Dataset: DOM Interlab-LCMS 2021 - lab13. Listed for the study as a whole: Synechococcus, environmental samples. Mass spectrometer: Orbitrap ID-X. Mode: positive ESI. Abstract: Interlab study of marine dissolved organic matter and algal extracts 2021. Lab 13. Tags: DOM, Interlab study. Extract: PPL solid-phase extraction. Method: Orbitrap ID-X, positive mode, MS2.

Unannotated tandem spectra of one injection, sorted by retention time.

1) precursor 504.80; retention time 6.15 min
| MZ | Height |
| ---: | ---: |
| 89.15 | 37 |
| 117.17 | 100 |
| 133.22 | 30 |
| 161.24 | 12 |
| 173.54 | 20 |
| 423.55 | 11 |
| 437.58 | 16 |
| 451.61 | 20 |
| 469.60 | 18 |
| 469.64 | 20 |
| 487.76 | 18 |
| 504.69 | 11 |
| 504.73 | 13 |
| 504.80 | 18 |

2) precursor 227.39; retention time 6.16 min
| MZ | Height |
| ---: | ---: |
| 93.16 | 20 |
| 107.19 | 36 |
| 109.17 | 23 |
| 109.21 | 23 |
| 121.22 | 78 |
| 123.20 | 100 |
| 131.22 | 34 |
| 149.24 | 51 |
| 159.24 | 27 |
| 163.27 | 19 |
| 167.24 | 22 |
| 167.27 | 32 |
| 177.27 | 92 |
| 209.32 | 20 |

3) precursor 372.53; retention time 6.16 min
| MZ | Height |
| ---: | ---: |
| 101.16 | 8 |
| 231.33 | 8 |
| 277.38 | 11 |
| 291.41 | 12 |
| 305.40 | 8 |
| 309.44 | 12 |
| 319.43 | 9 |
| 323.43 | 9 |
| 337.46 | 21 |
| 337.50 | 7 |
| 355.49 | 17 |
| 372.59 | 34 |
| 372.62 | 100 |
| 372.64 | 10 |

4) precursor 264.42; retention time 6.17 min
| MZ | Height |
| ---: | ---: |
| 55.11 | 15 |
| 73.14 | 28 |
| 115.19 | 41 |
| 119.20 | 5 |
| 150.24 | 7 |
| 173.55 | 4 |
| 204.30 | 2 |
| 220.31 | 2 |
| 232.33 | 2 |
| 232.36 | 4 |
| 264.39 | 7 |
| 264.42 | 100 |
| 264.46 | 20 |
| 264.49 | 3 |

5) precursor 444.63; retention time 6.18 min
| MZ | Height |
| ---: | ---: |
| 331.45 | 38 |
| 345.48 | 23 |
| 349.47 | 42 |
| 359.47 | 22 |
| 363.50 | 37 |
| 377.50 | 37 |
| 381.53 | 26 |
| 391.53 | 46 |
| 395.53 | 28 |
| 409.52 | 24 |
| 409.55 | 100 |
| 409.59 | 24 |
| 427.58 | 51 |
| 444.68 | 38 |

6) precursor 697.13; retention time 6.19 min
| MZ | Height |
| ---: | ---: |
| 87.13 | 19 |
| 89.15 | 100 |
| 131.20 | 7 |
| 133.22 | 88 |
| 134.22 | 5 |
| 173.54 | 7 |
| 173.55 | 6 |
| 175.27 | 6 |
| 177.29 | 30 |
| 221.36 | 6 |
| 259.46 | 4 |
| 680.09 | 39 |
| 681.09 | 19 |
| 697.13 | 31 |

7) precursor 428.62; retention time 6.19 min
| MZ | Height |
| ---: | ---: |
| 315.44 | 40 |
| 333.46 | 42 |
| 347.46 | 38 |
| 347.49 | 41 |
| 361.49 | 39 |
| 365.49 | 37 |
| 365.52 | 33 |
| 375.52 | 60 |
| 393.51 | 58 |
| 393.54 | 100 |
| 411.54 | 44 |
| 411.57 | 69 |
| 428.58 | 33 |
| 428.62 | 46 |

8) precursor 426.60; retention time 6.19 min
| MZ | Height |
| ---: | ---: |
| 331.45 | 43 |
| 345.48 | 42 |
| 349.47 | 27 |
| 359.47 | 29 |
| 363.50 | 48 |
| 373.50 | 50 |
| 377.50 | 35 |
| 391.53 | 100 |
| 391.56 | 37 |
| 408.57 | 28 |
| 409.56 | 95 |
| 426.60 | 58 |
| 426.64 | 50 |
| 426.67 | 29 |

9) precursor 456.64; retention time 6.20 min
| MZ | Height |
| ---: | ---: |
| 315.43 | 17 |
| 343.46 | 22 |
| 361.49 | 27 |
| 375.52 | 26 |
| 389.51 | 25 |
| 393.54 | 23 |
| 403.54 | 34 |
| 403.57 | 18 |
| 407.54 | 23 |
| 421.53 | 17 |
| 421.57 | 67 |
| 421.60 | 27 |
| 439.59 | 46 |
| 456.65 | 100 |

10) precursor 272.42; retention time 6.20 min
| MZ | Height |
| ---: | ---: |
| 109.17 | 12 |
| 111.15 | 100 |
| 121.22 | 11 |
| 123.24 | 10 |
| 139.25 | 13 |
| 167.27 | 73 |
| 184.23 | 15 |
| 191.30 | 8 |
| 209.32 | 19 |
| 219.32 | 9 |
| 237.35 | 13 |
| 255.38 | 42 |
| 272.43 | 12 |
| 272.47 | 20 |

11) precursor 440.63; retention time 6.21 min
| MZ | Height |
| ---: | ---: |
| 301.41 | 25 |
| 329.43 | 25 |
| 347.46 | 36 |
| 361.49 | 40 |
| 365.49 | 25 |
| 375.48 | 35 |
| 379.51 | 48 |
| 389.51 | 44 |
| 389.54 | 35 |
| 393.51 | 46 |
| 407.54 | 100 |
| 407.57 | 69 |
| 425.57 | 76 |
| 425.60 | 32 |

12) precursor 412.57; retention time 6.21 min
| MZ | Height |
| ---: | ---: |
| 317.42 | 47 |
| 331.45 | 43 |
| 335.45 | 38 |
| 349.47 | 46 |
| 359.47 | 35 |
| 359.50 | 38 |
| 363.47 | 41 |
| 377.50 | 100 |
| 377.53 | 76 |
| 380.51 | 41 |
| 395.53 | 81 |
| 395.56 | 58 |
| 412.57 | 59 |
| 412.61 | 41 |

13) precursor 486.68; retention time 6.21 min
| MZ | Height |
| ---: | ---: |
| 373.50 | 42 |
| 401.52 | 36 |
| 405.56 | 47 |
| 419.55 | 50 |
| 423.58 | 36 |
| 433.58 | 63 |
| 433.61 | 36 |
| 437.58 | 34 |
| 451.57 | 45 |
| 451.61 | 100 |
| 451.64 | 48 |
| 452.61 | 38 |
| 469.64 | 45 |
| 486.71 | 47 |

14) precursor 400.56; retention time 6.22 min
| MZ | Height |
| ---: | ---: |
| 305.40 | 51 |
| 319.43 | 47 |
| 319.47 | 34 |
| 333.43 | 43 |
| 337.46 | 58 |
| 347.46 | 40 |
| 347.49 | 45 |
| 351.46 | 42 |
| 365.49 | 100 |
| 365.52 | 78 |
| 383.51 | 72 |
| 383.55 | 34 |
| 400.56 | 38 |
| 400.64 | 95 |

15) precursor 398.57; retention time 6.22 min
| MZ | Height |
| ---: | ---: |
| 303.42 | 34 |
| 317.45 | 36 |
| 335.44 | 31 |
| 335.48 | 40 |
| 345.48 | 45 |
| 349.47 | 36 |
| 363.47 | 34 |
| 363.50 | 100 |
| 366.48 | 35 |
| 381.50 | 44 |
| 381.53 | 81 |
| 398.54 | 38 |
| 398.58 | 41 |
| 398.63 | 74 |

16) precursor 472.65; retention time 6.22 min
| MZ | Height |
| ---: | ---: |
| 331.45 | 24 |
| 359.47 | 29 |
| 377.50 | 36 |
| 391.53 | 40 |
| 405.52 | 43 |
| 409.56 | 34 |
| 419.55 | 41 |
| 419.59 | 43 |
| 423.55 | 32 |
| 437.58 | 100 |
| 437.61 | 63 |
| 438.58 | 25 |
| 455.61 | 48 |
| 472.68 | 23 |

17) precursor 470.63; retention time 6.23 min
| MZ | Height |
| ---: | ---: |
| 357.49 | 31 |
| 375.52 | 30 |
| 389.51 | 26 |
| 389.55 | 37 |
| 403.54 | 34 |
| 407.57 | 27 |
| 417.53 | 27 |
| 417.57 | 61 |
| 421.53 | 29 |
| 435.56 | 57 |
| 435.60 | 100 |
| 453.59 | 45 |
| 453.62 | 62 |
| 470.67 | 53 |

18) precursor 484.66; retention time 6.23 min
| MZ | Height |
| ---: | ---: |
| 371.48 | 35 |
| 389.51 | 39 |
| 403.54 | 35 |
| 417.53 | 45 |
| 421.57 | 41 |
| 431.56 | 50 |
| 431.60 | 61 |
| 435.56 | 40 |
| 449.59 | 100 |
| 449.63 | 86 |
| 467.62 | 59 |
| 467.66 | 43 |
| 484.66 | 42 |
| 484.70 | 57 |

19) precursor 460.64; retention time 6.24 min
| MZ | Height |
| ---: | ---: |
| 347.46 | 38 |
| 365.49 | 41 |
| 379.51 | 46 |
| 393.51 | 48 |
| 397.54 | 26 |
| 407.54 | 47 |
| 407.57 | 39 |
| 411.54 | 37 |
| 425.57 | 100 |
| 425.60 | 49 |
| 443.59 | 35 |
| 460.66 | 34 |
| 460.69 | 45 |
| 460.73 | 31 |

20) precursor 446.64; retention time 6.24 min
| MZ | Height |
| ---: | ---: |
| 173.54 | 34 |
| 247.34 | 35 |
| 275.36 | 34 |
| 335.44 | 65 |
| 349.47 | 36 |
| 353.47 | 69 |
| 363.47 | 57 |
| 367.50 | 50 |
| 381.50 | 67 |
| 395.53 | 69 |
| 395.56 | 37 |
| 413.55 | 100 |
| 417.58 | 43 |
| 431.61 | 46 |

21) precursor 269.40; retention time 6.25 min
| MZ | Height |
| ---: | ---: |
| 101.16 | 9 |
| 111.15 | 10 |
| 121.22 | 10 |
| 123.20 | 30 |
| 125.18 | 10 |
| 147.23 | 9 |
| 163.27 | 10 |
| 165.25 | 100 |
| 173.54 | 10 |
| 187.30 | 16 |
| 205.33 | 15 |
| 209.29 | 10 |
| 251.38 | 15 |
| 269.37 | 10 |

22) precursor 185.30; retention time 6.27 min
| MZ | Height |
| ---: | ---: |
| 55.07 | 6 |
| 55.11 | 8 |
| 79.13 | 25 |
| 81.15 | 21 |
| 91.14 | 10 |
| 93.16 | 27 |
| 105.17 | 15 |
| 107.19 | 53 |
| 109.17 | 17 |
| 121.22 | 27 |
| 125.22 | 29 |
| 131.22 | 23 |
| 149.24 | 100 |
| 167.27 | 47 |

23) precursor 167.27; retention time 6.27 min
| MZ | Height |
| ---: | ---: |
| 55.07 | 10 |
| 55.11 | 8 |
| 79.13 | 52 |
| 81.15 | 31 |
| 91.14 | 19 |
| 93.16 | 38 |
| 105.17 | 23 |
| 107.19 | 86 |
| 109.17 | 41 |
| 121.22 | 30 |
| 125.22 | 19 |
| 131.22 | 35 |
| 149.24 | 100 |
| 167.27 | 42 |

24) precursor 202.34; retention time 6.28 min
| MZ | Height |
| ---: | ---: |
| 55.07 | 2 |
| 79.13 | 11 |
| 81.15 | 6 |
| 91.14 | 5 |
| 93.16 | 11 |
| 105.17 | 7 |
| 107.19 | 32 |
| 109.17 | 8 |
| 121.22 | 16 |
| 125.22 | 16 |
| 131.22 | 16 |
| 149.24 | 84 |
| 167.27 | 100 |
| 185.30 | 23 |

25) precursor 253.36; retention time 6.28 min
| MZ | Height |
| ---: | ---: |
| 133.20 | 26 |
| 133.23 | 34 |
| 143.21 | 24 |
| 147.23 | 40 |
| 151.22 | 24 |
| 173.54 | 38 |
| 175.25 | 32 |
| 193.28 | 70 |
| 207.31 | 42 |
| 211.25 | 29 |
| 221.30 | 35 |
| 222.21 | 100 |
| 235.33 | 43 |
| 253.36 | 57 |

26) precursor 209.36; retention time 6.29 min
| MZ | Height |
| ---: | ---: |
| 93.16 | 53 |
| 99.14 | 34 |
| 107.19 | 47 |
| 121.18 | 33 |
| 121.22 | 31 |
| 123.20 | 74 |
| 135.21 | 51 |
| 149.21 | 40 |
| 149.24 | 53 |
| 151.26 | 72 |
| 209.25 | 100 |
| 209.29 | 38 |
| 209.32 | 60 |
| 209.36 | 59 |

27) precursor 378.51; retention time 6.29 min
| MZ | Height |
| ---: | ---: |
| 158.22 | 54 |
| 173.54 | 7 |
| 205.25 | 4 |
| 220.29 | 9 |
| 330.40 | 7 |
| 346.45 | 8 |
| 347.50 | 4 |
| 348.43 | 7 |
| 360.48 | 6 |
| 361.49 | 3 |
| 378.51 | 100 |
| 378.57 | 9 |
| 378.60 | 14 |
| 378.64 | 7 |

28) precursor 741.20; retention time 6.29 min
| MZ | Height |
| ---: | ---: |
| 87.13 | 18 |
| 89.15 | 100 |
| 90.15 | 4 |
| 131.20 | 6 |
| 133.22 | 66 |
| 134.22 | 6 |
| 173.54 | 24 |
| 175.27 | 5 |
| 177.29 | 22 |
| 221.36 | 5 |
| 309.50 | 5 |
| 724.16 | 33 |
| 725.17 | 18 |
| 741.20 | 26 |

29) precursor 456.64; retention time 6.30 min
| MZ | Height |
| ---: | ---: |
| 343.46 | 27 |
| 361.49 | 39 |
| 375.52 | 31 |
| 379.51 | 26 |
| 389.51 | 42 |
| 393.54 | 39 |
| 403.54 | 62 |
| 403.57 | 30 |
| 407.54 | 43 |
| 421.57 | 100 |
| 421.60 | 40 |
| 422.57 | 27 |
| 439.60 | 67 |
| 456.64 | 38 |

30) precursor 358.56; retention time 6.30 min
| MZ | Height |
| ---: | ---: |
| 148.26 | 79 |
| 149.26 | 5 |
| 235.33 | 7 |
| 263.35 | 8 |
| 277.38 | 6 |
| 281.38 | 7 |
| 291.37 | 6 |
| 295.41 | 6 |
| 309.40 | 6 |
| 323.43 | 12 |
| 323.47 | 7 |
| 341.46 | 11 |
| 358.56 | 100 |
| 358.59 | 10 |

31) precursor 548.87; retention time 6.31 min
| MZ | Height |
| ---: | ---: |
| 89.15 | 49 |
| 117.17 | 100 |
| 133.22 | 43 |
| 161.24 | 12 |
| 173.54 | 25 |
| 177.29 | 11 |
| 495.68 | 10 |
| 499.67 | 12 |
| 513.70 | 14 |
| 531.73 | 17 |
| 531.83 | 19 |
| 548.76 | 15 |
| 548.80 | 23 |
| 548.87 | 12 |

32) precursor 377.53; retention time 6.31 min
| MZ | Height |
| ---: | ---: |
| 158.22 | 100 |
| 173.54 | 9 |
| 220.29 | 15 |
| 330.40 | 10 |
| 345.49 | 11 |
| 346.45 | 14 |
| 346.47 | 6 |
| 348.43 | 12 |
| 360.48 | 12 |
| 360.50 | 5 |
| 377.51 | 6 |
| 377.54 | 30 |
| 377.59 | 42 |
| 377.62 | 52 |

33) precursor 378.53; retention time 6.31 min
| MZ | Height |
| ---: | ---: |
| 158.22 | 55 |
| 159.22 | 5 |
| 220.29 | 7 |
| 330.40 | 6 |
| 346.45 | 5 |
| 347.50 | 6 |
| 348.43 | 8 |
| 361.49 | 6 |
| 361.53 | 5 |
| 378.51 | 100 |
| 378.53 | 7 |
| 378.57 | 15 |
| 378.60 | 34 |
| 378.64 | 16 |

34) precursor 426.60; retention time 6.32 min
| MZ | Height |
| ---: | ---: |
| 103.14 | 100 |
| 163.22 | 59 |
| 285.39 | 21 |
| 331.45 | 27 |
| 345.48 | 32 |
| 359.47 | 28 |
| 363.50 | 30 |
| 373.50 | 28 |
| 377.50 | 34 |
| 391.53 | 79 |
| 391.56 | 28 |
| 409.56 | 71 |
| 426.60 | 49 |
| 426.64 | 33 |

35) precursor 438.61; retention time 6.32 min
| MZ | Height |
| ---: | ---: |
| 327.45 | 29 |
| 345.48 | 40 |
| 359.51 | 40 |
| 373.50 | 32 |
| 377.50 | 26 |
| 377.53 | 27 |
| 387.53 | 42 |
| 391.53 | 31 |
| 405.52 | 44 |
| 405.56 | 100 |
| 405.59 | 24 |
| 406.56 | 21 |
| 423.55 | 45 |
| 423.59 | 79 |

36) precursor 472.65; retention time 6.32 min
| MZ | Height |
| ---: | ---: |
| 131.15 | 31 |
| 343.46 | 28 |
| 361.49 | 57 |
| 379.51 | 52 |
| 389.51 | 42 |
| 393.51 | 30 |
| 393.54 | 36 |
| 407.54 | 63 |
| 411.57 | 30 |
| 421.57 | 64 |
| 425.56 | 39 |
| 439.56 | 34 |
| 439.60 | 100 |
| 439.63 | 37 |

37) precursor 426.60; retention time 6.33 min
| MZ | Height |
| ---: | ---: |
| 315.44 | 25 |
| 333.43 | 23 |
| 333.46 | 36 |
| 347.46 | 23 |
| 347.49 | 37 |
| 361.49 | 35 |
| 365.49 | 29 |
| 365.52 | 28 |
| 375.52 | 50 |
| 379.52 | 24 |
| 393.51 | 49 |
| 393.54 | 100 |
| 411.54 | 38 |
| 411.57 | 67 |

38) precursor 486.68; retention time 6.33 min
| MZ | Height |
| ---: | ---: |
| 345.48 | 29 |
| 373.50 | 45 |
| 387.53 | 29 |
| 391.53 | 44 |
| 405.56 | 45 |
| 419.55 | 43 |
| 433.58 | 60 |
| 433.62 | 39 |
| 437.58 | 40 |
| 451.57 | 31 |
| 451.61 | 100 |
| 451.64 | 46 |
| 452.61 | 36 |
| 469.64 | 46 |

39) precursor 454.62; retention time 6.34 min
| MZ | Height |
| ---: | ---: |
| 341.48 | 34 |
| 359.47 | 39 |
| 373.50 | 37 |
| 373.53 | 44 |
| 387.49 | 32 |
| 391.53 | 42 |
| 401.56 | 57 |
| 405.52 | 38 |
| 419.55 | 100 |
| 419.59 | 98 |
| 437.58 | 79 |
| 437.62 | 73 |
| 454.62 | 48 |
| 454.66 | 48 |

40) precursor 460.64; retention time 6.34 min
| MZ | Height |
| ---: | ---: |
| 347.46 | 37 |
| 365.49 | 42 |
| 375.48 | 30 |
| 379.51 | 32 |
| 393.51 | 53 |
| 397.54 | 28 |
| 407.54 | 49 |
| 407.57 | 35 |
| 411.54 | 47 |
| 425.57 | 100 |
| 425.60 | 46 |
| 443.59 | 36 |
| 460.69 | 46 |
| 460.73 | 56 |

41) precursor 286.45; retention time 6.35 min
| MZ | Height |
| ---: | ---: |
| 111.15 | 8 |
| 121.22 | 9 |
| 123.20 | 19 |
| 125.18 | 13 |
| 163.27 | 9 |
| 165.25 | 100 |
| 187.30 | 14 |
| 205.33 | 14 |
| 223.35 | 11 |
| 233.35 | 10 |
| 251.38 | 25 |
| 269.41 | 43 |
| 286.46 | 32 |
| 286.50 | 25 |

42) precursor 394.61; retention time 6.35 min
| MZ | Height |
| ---: | ---: |
| 173.54 | 10 |
| 299.42 | 12 |
| 359.47 | 10 |
| 359.50 | 18 |
| 362.48 | 9 |
| 363.51 | 10 |
| 376.51 | 12 |
| 377.50 | 16 |
| 377.53 | 21 |
| 378.53 | 10 |
| 394.54 | 23 |
| 394.58 | 31 |
| 394.61 | 100 |
| 394.65 | 24 |

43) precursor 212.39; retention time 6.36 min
| MZ | Height |
| ---: | ---: |
| 67.12 | 5 |
| 70.13 | 6 |
| 81.15 | 5 |
| 107.19 | 5 |
| 110.21 | 4 |
| 138.23 | 39 |
| 152.26 | 5 |
| 152.29 | 62 |
| 170.32 | 100 |
| 180.28 | 32 |
| 195.29 | 5 |
| 212.34 | 12 |
| 212.35 | 5 |
| 212.39 | 84 |

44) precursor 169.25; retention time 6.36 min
| MZ | Height |
| ---: | ---: |
| 67.12 | 8 |
| 79.13 | 11 |
| 81.15 | 58 |
| 91.14 | 55 |
| 95.14 | 14 |
| 99.18 | 12 |
| 109.17 | 100 |
| 123.20 | 7 |
| 127.20 | 15 |
| 137.20 | 24 |
| 141.23 | 11 |
| 151.23 | 8 |
| 155.22 | 5 |
| 169.25 | 47 |

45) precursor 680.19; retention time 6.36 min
| MZ | Height |
| ---: | ---: |
| 114.20 | 7 |
| 173.55 | 4 |
| 209.37 | 9 |
| 228.39 | 5 |
| 322.57 | 10 |
| 339.61 | 3 |
| 341.58 | 4 |
| 435.76 | 6 |
| 452.81 | 3 |
| 548.96 | 8 |
| 566.99 | 4 |
| 662.16 | 24 |
| 663.16 | 13 |
| 680.19 | 100 |

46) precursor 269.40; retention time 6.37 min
| MZ | Height |
| ---: | ---: |
| 58.12 | 49 |
| 101.16 | 8 |
| 121.22 | 9 |
| 123.20 | 23 |
| 143.21 | 9 |
| 163.27 | 11 |
| 165.25 | 100 |
| 187.30 | 14 |
| 205.33 | 11 |
| 209.29 | 8 |
| 224.21 | 26 |
| 233.35 | 8 |
| 251.38 | 15 |
| 269.40 | 8 |

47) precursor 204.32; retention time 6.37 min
| MZ | Height |
| ---: | ---: |
| 81.15 | 8 |
| 91.14 | 3 |
| 99.18 | 3 |
| 109.17 | 9 |
| 137.20 | 10 |
| 141.23 | 7 |
| 161.28 | 6 |
| 169.25 | 23 |
| 176.28 | 3 |
| 187.28 | 4 |
| 190.24 | 5 |
| 204.30 | 11 |
| 204.34 | 5 |
| 204.38 | 100 |

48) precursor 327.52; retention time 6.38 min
| MZ | Height |
| ---: | ---: |
| 97.11 | 15 |
| 111.14 | 20 |
| 119.20 | 14 |
| 141.18 | 30 |
| 145.24 | 17 |
| 171.22 | 15 |
| 173.23 | 16 |
| 235.38 | 13 |
| 241.36 | 14 |
| 249.41 | 15 |
| 277.44 | 19 |
| 296.41 | 16 |
| 309.49 | 32 |
| 327.52 | 100 |

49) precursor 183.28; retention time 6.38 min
| MZ | Height |
| ---: | ---: |
| 67.12 | 60 |
| 81.15 | 31 |
| 91.14 | 69 |
| 93.16 | 51 |
| 95.14 | 49 |
| 95.18 | 79 |
| 109.17 | 72 |
| 109.21 | 48 |
| 114.08 | 58 |
| 119.20 | 100 |
| 123.20 | 90 |
| 137.23 | 91 |
| 151.23 | 30 |
| 165.25 | 35 |

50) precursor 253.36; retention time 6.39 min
| MZ | Height |
| ---: | ---: |
| 105.17 | 38 |
| 119.20 | 40 |
| 147.23 | 59 |
| 165.25 | 36 |
| 175.25 | 68 |
| 179.25 | 54 |
| 193.28 | 100 |
| 221.30 | 52 |
| 221.34 | 38 |
| 235.37 | 46 |
| 253.36 | 39 |
| 253.37 | 40 |
| 253.39 | 39 |
| 253.44 | 39 |

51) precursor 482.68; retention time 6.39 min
| MZ | Height |
| ---: | ---: |
| 387.53 | 34 |
| 401.56 | 42 |
| 415.55 | 36 |
| 429.58 | 51 |
| 433.58 | 43 |
| 447.57 | 39 |
| 447.61 | 100 |
| 447.64 | 34 |
| 448.61 | 35 |
| 465.60 | 34 |
| 465.64 | 71 |
| 466.64 | 35 |
| 482.68 | 62 |
| 482.72 | 66 |

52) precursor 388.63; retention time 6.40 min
| MZ | Height |
| ---: | ---: |
| 72.15 | 9 |
| 116.19 | 7 |
| 215.35 | 15 |
| 243.38 | 10 |
| 293.39 | 9 |
| 321.42 | 7 |
| 325.45 | 9 |
| 335.48 | 7 |
| 339.44 | 7 |
| 353.47 | 14 |
| 353.51 | 11 |
| 371.50 | 8 |
| 388.60 | 10 |
| 388.63 | 100 |

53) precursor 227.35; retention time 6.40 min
| MZ | Height |
| ---: | ---: |
| 57.09 | 27 |
| 85.15 | 20 |
| 91.14 | 52 |
| 95.14 | 27 |
| 99.14 | 17 |
| 109.17 | 40 |
| 113.17 | 100 |
| 135.21 | 16 |
| 145.25 | 28 |
| 149.24 | 17 |
| 163.27 | 36 |
| 191.30 | 64 |
| 209.32 | 45 |
| 227.35 | 17 |

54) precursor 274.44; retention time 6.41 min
| MZ | Height |
| ---: | ---: |
| 107.19 | 15 |
| 109.17 | 23 |
| 111.19 | 15 |
| 125.22 | 31 |
| 153.24 | 15 |
| 155.22 | 100 |
| 163.24 | 28 |
| 181.27 | 15 |
| 199.29 | 19 |
| 209.29 | 21 |
| 213.32 | 77 |
| 231.21 | 17 |
| 241.35 | 16 |
| 259.37 | 33 |

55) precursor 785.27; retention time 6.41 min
| MZ | Height |
| ---: | ---: |
| 87.13 | 12 |
| 89.15 | 67 |
| 133.22 | 100 |
| 173.54 | 14 |
| 175.27 | 9 |
| 177.29 | 39 |
| 242.34 | 7 |
| 270.37 | 7 |
| 381.53 | 7 |
| 390.54 | 6 |
| 568.59 | 6 |
| 768.22 | 34 |
| 769.23 | 27 |
| 785.27 | 40 |

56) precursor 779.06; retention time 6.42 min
| MZ | Height |
| ---: | ---: |
| 173.54 | 40 |
| 173.55 | 100 |
| 180.28 | 15 |
| 198.31 | 12 |
| 223.64 | 12 |
| 247.34 | 11 |
| 257.33 | 12 |
| 340.21 | 11 |
| 391.56 | 13 |
| 454.24 | 12 |
| 455.81 | 12 |
| 745.00 | 14 |
| 779.11 | 29 |
| 779.21 | 19 |

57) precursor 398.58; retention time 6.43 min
| MZ | Height |
| ---: | ---: |
| 117.17 | 100 |
| 161.24 | 12 |
| 305.40 | 11 |
| 319.43 | 8 |
| 323.43 | 8 |
| 333.43 | 8 |
| 337.46 | 11 |
| 341.44 | 7 |
| 347.49 | 10 |
| 351.46 | 11 |
| 365.49 | 19 |
| 365.52 | 15 |
| 383.51 | 16 |
| 383.55 | 10 |

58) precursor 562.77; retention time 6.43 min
| MZ | Height |
| ---: | ---: |
| 87.13 | 37 |
| 89.15 | 17 |
| 103.14 | 59 |
| 117.17 | 100 |
| 133.22 | 14 |
| 147.21 | 9 |
| 161.24 | 11 |
| 173.54 | 9 |
| 173.55 | 14 |
| 528.71 | 8 |
| 545.72 | 9 |
| 545.75 | 12 |
| 562.82 | 9 |
| 562.86 | 37 |

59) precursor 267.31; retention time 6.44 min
| MZ | Height |
| ---: | ---: |
| 58.12 | 100 |
| 143.21 | 12 |
| 161.26 | 11 |
| 165.23 | 74 |
| 179.28 | 10 |
| 189.28 | 11 |
| 193.28 | 10 |
| 207.27 | 11 |
| 207.31 | 18 |
| 222.21 | 59 |
| 235.33 | 11 |
| 267.31 | 13 |
| 267.39 | 14 |
| 267.48 | 39 |

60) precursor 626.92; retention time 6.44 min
| MZ | Height |
| ---: | ---: |
| 110.17 | 5 |
| 124.20 | 18 |
| 125.18 | 16 |
| 142.23 | 29 |
| 152.22 | 3 |
| 166.25 | 4 |
| 173.54 | 16 |
| 184.28 | 100 |
| 185.28 | 9 |
| 201.27 | 6 |
| 216.34 | 12 |
| 573.80 | 3 |
| 591.80 | 4 |
| 626.88 | 6 |
